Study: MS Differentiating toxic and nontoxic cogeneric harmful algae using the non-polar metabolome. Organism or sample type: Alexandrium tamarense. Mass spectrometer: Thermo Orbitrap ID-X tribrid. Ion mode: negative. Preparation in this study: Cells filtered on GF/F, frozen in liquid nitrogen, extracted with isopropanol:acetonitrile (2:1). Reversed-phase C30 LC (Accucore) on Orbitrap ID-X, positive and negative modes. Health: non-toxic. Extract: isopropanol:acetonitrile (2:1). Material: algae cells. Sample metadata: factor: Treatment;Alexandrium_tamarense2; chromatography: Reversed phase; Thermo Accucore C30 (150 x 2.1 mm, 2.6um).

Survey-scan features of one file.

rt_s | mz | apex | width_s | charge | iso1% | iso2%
80 | 215.165 | 1.3e5 | 8 | - | - | -
80 | 415.270 | 3.3e5 | 15 | 1 | 30 | -
80 | 553.340 | 1.6e5 | 38 | - | - | -
80 | 567.353 | 1.4e5 | 38 | - | - | -
80 | 294.143 | 1.2e5 | 7 | - | - | -
81 | 455.302 | 4.2e5 | 33 | - | - | -
81 | 413.291 | 3.3e5 | 30 | - | - | -
82 | 343.249 | 5.6e5 | 11 | 1 | 25 | -
82 | 441.286 | 4.4e5 | 33 | - | - | -
82 | 499.329 | 3.1e5 | 35 | - | - | -
82 | 554.333 | 2.5e5 | 9 | 1 | 36 | -
82 | 382.268 | 1.6e5 | 16 | - | - | -
82 | 401.291 | 1.6e5 | 18 | - | - | -
82 | 807.436 | 1.2e5 | 6 | - | - | -
82 | 437.291 | 1.6e5 | 28 | - | - | -
83 | 545.254 | 4.9e5 | 8 | - | - | -
83 | 309.207 | 2.8e5 | 10 | - | - | -
83 | 511.329 | 2.6e5 | 40 | - | - | -
83 | 391.216 | 2.5e5 | 3 | - | - | -
83 | 507.338 | 2.3e5 | 3 | - | - | -
83 | 269.213 | 1.6e5 | 11 | - | - | -
83 | 329.270 | 1.4e5 | 13 | - | - | -
83 | 547.252 | 1.2e5 | 15 | - | - | -
84 | 527.254 | 5.4e5 | 8 | 1 | 26 | 17
84 | 464.274 | 2.3e5 | 11 | - | - | -
84 | 536.345 | 2.9e5 | 9 | - | - | -
84 | 833.403 | 2.5e5 | 8 | 1 | 43 | -
84 | 456.305 | 1.3e5 | 26 | - | - | -
85 | 1127.724 | 2.8e5 | 5 | 1 | 56 | -
85 | 395.280 | 5.3e5 | 19 | - | - | -
85 | 623.268 | 3.7e5 | 7 | 1 | 30 | -
85 | 337.238 | 2.5e5 | 11 | - | - | -
85 | 585.364 | 1.5e5 | 32 | - | - | -
85 | 317.212 | 1.4e5 | 12 | - | - | -
85 | 395.199 | 1.4e5 | 12 | - | - | -
85 | 294.216 | 1.2e5 | 7 | - | - | -
86 | 507.338 | 3.7e5 | 4 | - | - | -
86 | 525.344 | 2.5e5 | 36 | - | - | -
86 | 481.318 | 2.4e5 | 39 | - | - | -
86 | 669.258 | 1.9e5 | 7 | 1 | 33 | -
86 | 357.264 | 2.7e5 | 18 | - | - | -
86 | 509.277 | 2.4e5 | 8 | 1 | 31 | -
86 | 469.237 | 1.7e5 | 13 | - | - | -
86 | 546.257 | 1.4e5 | 8 | - | - | -
86 | 415.249 | 1.4e5 | 13 | - | - | -
87 | 463.271 | 6.6e5 | 14 | - | - | -
87 | 293.213 | 5.5e5 | 8 | - | - | -
87 | 291.197 | 5.4e5 | 8 | 1 | 21 | -
87 | 427.307 | 5.3e5 | 28 | 1 | 26 | -
87 | 277.145 | 3.8e5 | 8 | 1 | 20 | -
87 | 411.275 | 3.5e5 | 37 | - | - | -
87 | 821.452 | 2.8e5 | 4 | 1 | 44 | -
87 | 313.175 | 1.4e5 | 5 | - | - | -
87 | 529.339 | 1.3e5 | 47 | - | - | -
87 | 396.284 | 1.2e5 | 20 | - | - | -
88 | 477.323 | 1.3e5 | 8 | - | - | -
88 | 535.206 | 1.2e5 | 12 | - | - | -
88 | 229.181 | 1.6e5 | 11 | - | - | -
88 | 745.436 | 1.6e5 | 9 | 1 | 48 | -
88 | 173.436 | 1.2e5 | 4 | - | - | -
89 | 558.328 | 1.9e5 | 8 | - | - | -
89 | 533.209 | 1.7e5 | 8 | - | - | -
89 | 547.269 | 3.8e5 | 7 | - | - | -
89 | 824.471 | 2.1e5 | 7 | - | - | -
89 | 478.272 | 1.6e5 | 9 | - | - | -
90 | 559.302 | 5.0e5 | 7 | - | - | -
90 | 612.953 | 4.6e5 | 12 | - | - | -
90 | 485.313 | 2.9e5 | 25 | 1 | 36 | -
90 | 451.307 | 1.7e5 | 34 | - | - | -
90 | 279.164 | 1.6e5 | 9 | - | - | -
90 | 309.174 | 6.8e5 | 8 | - | - | -
91 | 289.181 | 3.4e5 | 7 | 1 | 19 | -
91 | 721.365 | 1.3e5 | 8 | - | - | -
92 | 823.467 | 4.3e5 | 7 | - | - | -
92 | 625.284 | 3.2e5 | 8 | 1 | 34 | -
92 | 419.221 | 2.4e5 | 9 | - | - | -
92 | 671.274 | 1.8e5 | 7 | - | - | -
92 | 405.228 | 1.4e5 | 8 | - | - | -
92 | 549.266 | 1.2e5 | 7 | 1 | 47 | -
92 | 695.456 | 1.2e5 | 7 | - | - | -
93 | 1018.632 | 2.0e5 | 6 | 1 | 62 | -
93 | 671.349 | 2.0e5 | 7 | - | - | -
93 | 403.226 | 1.8e5 | 10 | - | - | -
93 | 422.255 | 1.3e5 | 6 | - | - | -
93 | 548.273 | 1.2e5 | 8 | - | - | -
93 | 772.504 | 2.7e5 | 6 | 1 | 60 | -
93 | 556.348 | 2.3e5 | 8 | 1 | 46 | -
94 | 481.258 | 1.3e5 | 8 | - | - | -
94 | 542.747 | 5.2e5 | 6 | 1 | 17 | 63
94 | 446.313 | 2.9e5 | 7 | - | - | -
94 | 496.306 | 1.7e5 | 7 | - | - | -
94 | 967.669 | 1.6e5 | 5 | 1 | 49 | -
95 | 627.284 | 7.8e5 | 9 | 1 | 34 | -
95 | 540.749 | 3.4e5 | 7 | 1 | 22 | -
95 | 869.418 | 1.2e5 | 11 | - | - | -
95 | 574.320 | 1.5e5 | 7 | 1 | 42 | -
95 | 361.061 | 1.4e5 | 7 | - | - | -
96 | 409.296 | 7.2e5 | 16 | 1 | 31 | -
96 | 463.216 | 2.1e5 | 4 | 1 | 28 | -
96 | 295.228 | 1.7e5 | 9 | - | - | -
96 | 881.418 | 1.4e5 | 7 | 1 | 47 | -
96 | 407.280 | 1.2e5 | 14 | - | - | -
96 | 342.215 | 1.2e5 | 9 | - | - | -
96 | 359.222 | 2.3e5 | 17 | - | - | -
96 | 497.274 | 1.5e5 | 10 | - | - | -
98 | 353.200 | 4.3e5 | 7 | 1 | 16 | -
98 | 341.212 | 3.9e5 | 9 | - | - | -
98 | 192.989 | 1.2e5 | 27 | - | - | -
99 | 707.344 | 2.2e5 | 12 | - | - | -
99 | 249.150 | 1.3e5 | 6 | - | - | -
99 | 413.166 | 1.4e5 | 9 | - | - | -
99 | 501.344 | 1.2e5 | 32 | - | - | -
100 | 454.191 | 1.2e5 | 6 | - | - | -
100 | 263.166 | 2.2e5 | 7 | - | - | -
101 | 397.227 | 2.8e5 | 7 | - | - | -
101 | 435.312 | 2.1e5 | 8 | 1 | 35 | -
101 | 411.254 | 5.3e5 | 6 | 1 | 36 | -
101 | 299.259 | 1.5e5 | 5 | - | - | -
101 | 355.019 | 1.3e5 | 15 | - | - | -
101 | 291.008 | 1.2e5 | 55 | - | - | -
102 | 397.238 | 4.0e5 | 7 | 1 | 31 | -
102 | 426.294 | 1.2e5 | 10 | - | - | -
103 | 371.280 | 6.1e5 | 9 | 1 | 23 | -
103 | 439.307 | 5.7e5 | 35 | - | - | -
103 | 674.352 | 3.1e5 | 8 | 1 | 46 | -
103 | 340.257 | 1.9e5 | 12 | - | - | -
103 | 465.323 | 1.9e5 | 26 | 1 | 46 | -
103 | 452.279 | 1.7e5 | 5 | - | - | -
103 | 525.306 | 1.6e5 | 8 | - | - | -
103 | 651.300 | 1.6e5 | 5 | - | - | -
103 | 543.355 | 1.4e5 | 28 | - | - | -
103 | 357.301 | 1.3e5 | 14 | - | - | -
103 | 1167.732 | 7.6e5 | 4 | 1 | 62 | 29
103 | 546.345 | 3.8e5 | 6 | 1 | 33 | -
103 | 479.339 | 2.1e5 | 28 | - | - | -
103 | 446.245 | 1.9e5 | 6 | - | - | -
103 | 424.315 | 1.6e5 | 21 | - | - | -
103 | 1144.679 | 1.4e5 | 5 | 1 | 69 | -
103 | 655.406 | 1.3e5 | 23 | - | - | -
103 | 581.331 | 1.2e5 | 11 | - | - | -
104 | 365.269 | 7.2e5 | 4 | - | - | -
104 | 886.551 | 7.1e5 | 5 | 1 | 46 | 13
104 | 327.254 | 5.8e5 | 7 | 1 | 28 | -
104 | 455.338 | 5.2e5 | 39 | - | - | -
104 | 457.318 | 3.7e5 | 10 | 1 | 26 | -
104 | 596.336 | 3.6e5 | 8 | 1 | 35 | -
104 | 513.344 | 3.1e5 | 37 | - | - | -
104 | 365.248 | 2.6e5 | 5 | - | - | -
104 | 537.345 | 1.6e5 | 8 | - | - | -
104 | 469.279 | 1.4e5 | 5 | - | - | -
104 | 562.253 | 1.3e5 | 6 | - | - | -
104 | 441.253 | 1.3e5 | 6 | - | - | -
104 | 259.002 | 1.3e5 | 21 | - | - | -
104 | 720.345 | 1.2e5 | 8 | 1 | 50 | -
104 | 391.001 | 1.2e5 | 49 | - | - | -
104 | 440.310 | 1.7e5 | 8 | - | - | -
104 | 625.395 | 1.7e5 | 16 | 1 | 41 | -
104 | 683.401 | 1.4e5 | 5 | - | - | -
105 | 357.207 | 1.5e5 | 5 | - | - | -
105 | 559.312 | 4.7e5 | 6 | 1 | 27 | -
105 | 495.334 | 2.7e5 | 53 | - | - | -
105 | 673.414 | 1.6e5 | 3 | - | - | -
105 | 514.348 | 1.4e5 | 14 | - | - | -
105 | 455.211 | 1.2e5 | 4 | - | - | -
106 | 666.386 | 4.0e5 | 6 | 1 | 38 | -
106 | 577.301 | 3.9e5 | 7 | 1 | 37 | -
106 | 250.145 | 2.8e5 | 6 | - | - | -
107 | 423.312 | 6.3e5 | 19 | - | - | -
107 | 173.435 | 1.8e5 | 10 | - | - | -
107 | 197.808 | 1.6e5 | 2 | - | - | -
107 | 1365.976 | 1.4e5 | 19 | - | - | -
108 | 392.248 | 4.3e5 | 6 | 1 | 21 | -
108 | 170.833 | 3.3e5 | 4 | - | - | -
108 | 353.215 | 2.7e5 | 5 | - | - | -
108 | 172.830 | 2.6e5 | 4 | - | - | -
108 | 168.836 | 2.4e5 | 4 | - | - | -
108 | 483.295 | 1.7e5 | 6 | - | - | -
108 | 707.378 | 1.5e5 | 4 | - | - | -
108 | 599.380 | 1.4e5 | 26 | - | - | -
108 | 308.998 | 1.4e5 | 23 | - | - | -
108 | 520.350 | 6.1e5 | 6 | 1 | 24 | -
108 | 691.349 | 3.8e5 | 6 | 1 | 39 | -
108 | 311.259 | 3.5e5 | 7 | 1 | 26 | -
108 | 719.365 | 1.5e5 | 8 | - | - | -
108 | 523.350 | 1.4e5 | 6 | - | - | -
109 | 565.378 | 3.7e5 | 3 | - | - | -
109 | 454.326 | 1.5e5 | 14 | - | - | -
109 | 611.356 | 1.2e5 | 7 | - | - | -
109 | 429.322 | 2.4e5 | 14 | 1 | 43 | -
110 | 383.259 | 4.6e5 | 6 | 1 | 29 | -
110 | 371.316 | 3.0e5 | 8 | - | - | -
110 | 386.299 | 2.5e5 | 11 | - | - | -
110 | 313.275 | 2.5e5 | 6 | - | - | -
110 | 551.243 | 2.4e5 | 4 | - | - | -
110 | 353.215 | 2.3e5 | 6 | - | - | -
110 | 481.258 | 2.2e5 | 7 | - | - | -
110 | 471.333 | 1.7e5 | 29 | - | - | -
110 | 629.258 | 1.2e5 | 3 | - | - | -
110 | 521.349 | 1.2e5 | 20 | - | - | -
110 | 517.331 | 1.2e5 | 19 | - | - | -
